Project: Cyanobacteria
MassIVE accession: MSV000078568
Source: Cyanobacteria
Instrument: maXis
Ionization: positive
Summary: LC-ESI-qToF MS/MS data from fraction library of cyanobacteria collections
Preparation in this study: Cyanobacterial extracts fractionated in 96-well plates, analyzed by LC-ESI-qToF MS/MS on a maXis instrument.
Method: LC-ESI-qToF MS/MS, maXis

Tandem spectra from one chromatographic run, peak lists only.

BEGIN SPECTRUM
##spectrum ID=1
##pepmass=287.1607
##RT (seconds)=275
(105.0711 | 8),
(109.1035 | 9),
(127.0539 | 10),
(128.0644 | 8),
(131.0922 | 16),
(159.0843 | 9),
(165.0688 | 9),
(169.1062 | 12),
(173.0988 | 13),
(190.0545 | 8),
(192.1165 | 8),
(202.0839 | 8),
(210.1269 | 8),
(227.1801 | 8),
(245.1148 | 17),
(268.3003 | 12),
(285.2190 | 12),
(287.1617 | 100)
END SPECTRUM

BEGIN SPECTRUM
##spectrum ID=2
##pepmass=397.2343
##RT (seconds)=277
(137.0622 | 2),
(169.0957 | 3),
(171.1143 | 3),
(181.1238 | 2),
(183.1203 | 4),
(189.0857 | 2),
(283.2200 | 3),
(295.1891 | 7),
(298.1906 | 2),
(317.2140 | 3),
(318.2140 | 3),
(353.1712 | 2),
(355.1878 | 4),
(357.2113 | 4),
(365.2260 | 2),
(379.2715 | 2),
(395.2182 | 14),
(397.2343 | 100)
END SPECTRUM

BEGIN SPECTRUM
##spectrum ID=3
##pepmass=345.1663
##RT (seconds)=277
(129.0705 | 19),
(131.0850 | 24),
(143.0890 | 17),
(171.1109 | 15),
(181.0927 | 13),
(195.1142 | 15),
(213.1252 | 17),
(265.1938 | 20),
(283.2043 | 25),
(301.1421 | 15),
(301.2127 | 25),
(302.2172 | 16),
(303.2292 | 14),
(325.2142 | 29),
(343.1884 | 33),
(343.2230 | 100),
(343.2607 | 80),
(345.1612 | 14)
END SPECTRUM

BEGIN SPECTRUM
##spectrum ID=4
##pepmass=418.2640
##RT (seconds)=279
(192.1117 | 29),
(193.0825 | 35),
(221.1147 | 12),
(231.1345 | 23),
(233.1149 | 87),
(234.1216 | 25),
(271.1657 | 25),
(287.1600 | 23),
(288.1694 | 93),
(289.1753 | 18),
(305.1736 | 23),
(329.1728 | 97),
(330.1735 | 38),
(330.2163 | 21),
(399.2507 | 25),
(415.2459 | 100),
(416.2479 | 60),
(418.2641 | 95)
END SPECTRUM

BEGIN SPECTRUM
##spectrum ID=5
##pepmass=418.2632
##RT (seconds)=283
(135.0768 | 17),
(193.0827 | 27),
(209.1133 | 15),
(217.1189 | 15),
(231.1341 | 17),
(232.1420 | 16),
(233.1150 | 88),
(271.1640 | 30),
(288.1670 | 83),
(289.1708 | 23),
(329.1729 | 100),
(330.1750 | 17),
(343.2299 | 19),
(399.2507 | 42),
(400.2547 | 26),
(415.2438 | 79),
(416.2496 | 81),
(418.2652 | 81)
END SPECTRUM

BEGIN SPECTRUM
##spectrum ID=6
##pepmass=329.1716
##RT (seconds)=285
(47.9584 | 3),
(91.0533 | 3),
(107.0860 | 3),
(131.0831 | 4),
(159.1135 | 3),
(163.0778 | 3),
(180.1422 | 3),
(187.1190 | 3),
(201.1259 | 4),
(204.9858 | 3),
(260.2527 | 3),
(267.1334 | 3),
(268.2172 | 4),
(285.1432 | 7),
(286.2332 | 3),
(288.2078 | 3),
(313.2050 | 4),
(327.1927 | 100)
END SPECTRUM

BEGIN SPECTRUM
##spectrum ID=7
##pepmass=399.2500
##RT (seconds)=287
(90.9147 | 1),
(122.0938 | 1),
(135.0820 | 1),
(147.0747 | 1),
(233.1125 | 1),
(263.1292 | 2),
(293.2124 | 1),
(295.1760 | 1),
(300.1667 | 1),
(319.2252 | 2),
(355.1896 | 1),
(357.2033 | 1),
(358.2180 | 1),
(359.2180 | 2),
(396.2261 | 1),
(397.2329 | 16),
(397.2959 | 1),
(399.2509 | 100)
END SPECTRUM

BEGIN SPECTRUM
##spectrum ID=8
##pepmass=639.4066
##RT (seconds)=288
(165.0893 | 1),
(200.1044 | 1),
(215.0891 | 1),
(228.1422 | 1),
(270.3145 | 1),
(287.1440 | 1),
(319.2229 | 1),
(321.2303 | 1),
(327.1937 | 2),
(345.2065 | 2),
(363.2144 | 3),
(553.2928 | 1),
(563.2659 | 1),
(578.2477 | 1),
(581.3286 | 1),
(591.2576 | 1),
(637.2645 | 1),
(639.4084 | 100)
END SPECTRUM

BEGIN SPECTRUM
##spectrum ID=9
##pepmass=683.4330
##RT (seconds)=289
(156.0822 | 1),
(171.0666 | 2),
(270.3140 | 15),
(271.3179 | 5),
(272.3212 | 3),
(305.1768 | 1),
(359.2058 | 1),
(371.1619 | 2),
(375.2747 | 1),
(377.2611 | 1),
(385.2347 | 1),
(391.1781 | 1),
(596.2556 | 1),
(597.2606 | 3),
(680.3907 | 2),
(681.4152 | 2),
(681.5778 | 1),
(683.4327 | 100)
END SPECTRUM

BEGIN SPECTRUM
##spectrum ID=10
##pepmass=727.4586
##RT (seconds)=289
(193.0824 | 6),
(233.1231 | 6),
(247.1309 | 6),
(259.1332 | 6),
(286.3098 | 6),
(315.2016 | 6),
(319.2217 | 6),
(351.2483 | 10),
(399.2530 | 15),
(400.2480 | 10),
(401.2599 | 23),
(403.2782 | 9),
(415.2431 | 8),
(431.2383 | 10),
(433.2525 | 36),
(434.2625 | 9),
(725.4030 | 11),
(727.4594 | 100)
END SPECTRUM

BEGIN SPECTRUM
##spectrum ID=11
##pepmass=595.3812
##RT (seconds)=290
(135.0856 | 1),
(156.0778 | 1),
(200.1067 | 1),
(222.1222 | 1),
(223.0992 | 1),
(228.1334 | 1),
(230.1119 | 1),
(230.2184 | 1),
(243.1353 | 1),
(270.3131 | 5),
(271.3170 | 1),
(307.2390 | 1),
(341.2487 | 1),
(418.2495 | 1),
(458.2715 | 1),
(509.2729 | 2),
(593.3598 | 2),
(595.3823 | 100)
END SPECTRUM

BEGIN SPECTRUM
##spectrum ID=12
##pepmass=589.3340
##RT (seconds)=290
(193.0845 | 63),
(199.0733 | 20),
(233.1151 | 100),
(234.1205 | 27),
(245.1172 | 20),
(273.1451 | 76),
(285.1497 | 20),
(287.1636 | 28),
(327.1557 | 18),
(327.1921 | 43),
(385.1993 | 61),
(397.2340 | 21),
(413.2287 | 32),
(457.2607 | 26),
(497.2859 | 30),
(543.3246 | 26),
(573.4059 | 18),
(589.3377 | 48)
END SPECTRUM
